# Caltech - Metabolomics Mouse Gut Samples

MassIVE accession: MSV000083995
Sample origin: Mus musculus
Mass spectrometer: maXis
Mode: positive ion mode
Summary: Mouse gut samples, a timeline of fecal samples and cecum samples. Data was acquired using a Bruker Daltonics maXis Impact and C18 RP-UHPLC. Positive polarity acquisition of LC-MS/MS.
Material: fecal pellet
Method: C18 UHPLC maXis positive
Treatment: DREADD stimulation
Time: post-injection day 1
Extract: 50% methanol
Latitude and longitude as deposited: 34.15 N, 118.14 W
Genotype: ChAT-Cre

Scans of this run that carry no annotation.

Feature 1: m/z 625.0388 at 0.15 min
tall, 20-100% | 622.0290
medium, 5-20% | 540.0071,623.0330
short, 0-5% | 331.9537,393.9697,413.9774,415.9729,455.9875,475.9937,477.9900,541.0089,558.0176

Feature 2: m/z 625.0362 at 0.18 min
tall, 20-100% | 622.0289,623.0322
medium, 5-20% | 540.0066
short, 0-5% | 331.9532,393.9706,413.9761,415.9720,455.9884,475.9926,477.9892,541.0123,558.0181

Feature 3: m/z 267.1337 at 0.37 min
tall, 20-100% | 135.0289,137.0455,152.0559,153.0395
medium, 5-20% | 84.0799,140.0825,149.0704,150.0569,153.0622,267.1313
short, 0-5% | 94.0633,96.0418,99.0425,130.0869,138.0501,201.1293,202.0696,208.9736

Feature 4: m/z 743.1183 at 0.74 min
tall, 20-100% | 105.0696,622.0303
medium, 5-20% | 122.0950,623.0327
short, 0-5% | 558.0258

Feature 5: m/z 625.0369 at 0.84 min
tall, 20-100% | 622.0291
medium, 5-20% | 540.0063,623.0323
short, 0-5% | 331.9526,351.9593,393.9702,413.9762,415.9714,455.9890,475.9930,477.9900,541.0094,558.0172

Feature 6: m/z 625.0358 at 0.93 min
tall, 20-100% | 622.0285
medium, 5-20% | 540.0067,623.0319
short, 0-5% | 331.9543,351.9601,393.9720,413.9773,415.9733,455.9858,475.9935,477.9895,541.0091,558.0172

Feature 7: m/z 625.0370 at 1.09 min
tall, 20-100% | 622.0293
medium, 5-20% | 540.0068,623.0327
short, 0-5% | 331.9552,393.9710,413.9774,415.9722,455.9859,475.9941,477.9888,541.0092,558.0167

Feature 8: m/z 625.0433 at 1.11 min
tall, 20-100% | 622.0288
medium, 5-20% | 540.0067,623.0314
short, 0-5% | 331.9543,393.9728,413.9770,415.9728,455.9877,475.9932,477.9895,541.0093,558.0173

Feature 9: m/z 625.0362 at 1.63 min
tall, 20-100% | 622.0290
medium, 5-20% | 540.0068,623.0320
short, 0-5% | 331.9537,393.9705,413.9765,415.9732,455.9884,475.9927,477.9905,541.0093,558.0176

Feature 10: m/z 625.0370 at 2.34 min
tall, 20-100% | 622.0289
medium, 5-20% | 540.0059,623.0324
short, 0-5% | 331.9536,351.9595,393.9695,413.9777,415.9732,455.9869,475.9940,477.9892,541.0104,558.0182

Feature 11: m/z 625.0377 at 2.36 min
tall, 20-100% | 622.0291
medium, 5-20% | 540.0067,623.0322
short, 0-5% | 331.9549,351.9612,393.9717,413.9765,415.9718,455.9872,475.9941,477.9901,541.0089,558.0172

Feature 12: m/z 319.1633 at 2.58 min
tall, 20-100% | 219.1120,319.1652
medium, 5-20% | 119.0613
short, 0-5% | 101.0596,220.1138

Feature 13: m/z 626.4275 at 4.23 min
tall, 20-100% | 623.0325,624.0325
medium, 5-20% | 541.0079
short, 0-5% | 290.9295,311.9503,332.9523,352.9576,353.9519,393.9783,394.9702,395.9648,415.9796,416.9702,455.9840,456.9889,466.2308,467.2394,468.2492,476.9963,477.9925,478.9933,479.9865,540.0045,542.0115,558.0177,559.0242,622.0250,626.4224

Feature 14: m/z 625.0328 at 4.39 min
tall, 20-100% | 622.0284
medium, 5-20% | 540.0063,623.0314
short, 0-5% | 331.9525,393.9695,413.9760,415.9729,455.9869,475.9941,477.9886,541.0083,558.0163

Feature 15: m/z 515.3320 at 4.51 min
tall, 20-100% | 515.3365
short, 0-5% | 515.2537

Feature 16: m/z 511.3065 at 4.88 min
tall, 20-100% | 511.3040

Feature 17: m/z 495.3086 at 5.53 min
tall, 20-100% | 495.3062
short, 0-5% | 333.2446

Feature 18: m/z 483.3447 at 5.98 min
tall, 20-100% | 483.3454
medium, 5-20% | 299.2563

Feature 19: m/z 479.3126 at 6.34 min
tall, 20-100% | 479.3106

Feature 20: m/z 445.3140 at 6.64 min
tall, 20-100% | 445.3144
medium, 5-20% | 121.1024,122.1040,133.1014,135.1166,147.1171,159.1148,161.1305,173.1305,175.1482,187.1450,199.1477,215.1801,217.1609,231.1759,267.2151,367.2958,425.3425
short, 0-5% | 119.0837,157.1015,176.1505,177.1622,185.1274,194.1661,407.3257

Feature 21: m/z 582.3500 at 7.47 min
tall, 20-100% | 559.3303,560.3351,577.3419
medium, 5-20% | 541.3210,542.3221,578.3471
short, 0-5% | 483.3068,543.3262,560.2651,561.3323

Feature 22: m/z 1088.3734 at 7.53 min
tall, 20-100% | 467.3494,644.0116,645.0153
medium, 5-20% | 468.3550
short, 0-5% | 508.3666

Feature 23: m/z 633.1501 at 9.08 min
tall, 20-100% | 633.1495
medium, 5-20% | 357.0714
short, 0-5% | 355.0648,358.0713

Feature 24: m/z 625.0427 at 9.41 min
tall, 20-100% | 622.0294,623.0323
medium, 5-20% | 540.0061
short, 0-5% | 331.9544,393.9697,413.9764,415.9734,455.9881,475.9921,477.9894,541.0094,558.0181

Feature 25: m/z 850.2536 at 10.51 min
tall, 20-100% | 223.0627,299.0603,355.0699,356.0721,357.0677,359.0291,371.1005,429.0899
medium, 5-20% | 149.0430,207.0285,224.0602,225.0413,266.9992,281.0493,285.0111,286.0102,297.0833,301.0560,341.0177,342.0253,360.0284,361.0239,372.0997,373.0940,415.0359,430.0880,431.0900,445.1172

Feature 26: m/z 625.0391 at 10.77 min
tall, 20-100% | 622.0289
medium, 5-20% | 540.0062,623.0316
short, 0-5% | 289.9420,331.9532,393.9705,413.9790,415.9729,455.9887,475.9932,477.9897,541.0114,558.0174

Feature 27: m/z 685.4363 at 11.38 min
tall, 20-100% | 685.4355
short, 0-5% | 559.5173

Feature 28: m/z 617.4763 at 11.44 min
tall, 20-100% | 540.0060,559.5181,560.5205
medium, 5-20% | 393.9723,413.9787,455.9847,475.9915,477.9898,561.5212,615.5832
short, 0-5% | 331.9489,558.0142

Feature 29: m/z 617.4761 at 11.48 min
tall, 20-100% | 393.9668,477.9889,540.0068,559.5204,560.5202
medium, 5-20% | 292.9225,413.9731,415.9731,455.9840,475.9993,615.5840

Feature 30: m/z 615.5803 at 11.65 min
tall, 20-100% | 615.5801
short, 0-5% | 90.9782

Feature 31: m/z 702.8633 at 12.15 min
tall, 20-100% | 158.9629,226.9509
medium, 5-20% | 90.9771,362.9249
short, 0-5% | 227.9523,228.9540,294.9390,363.9244,430.9154
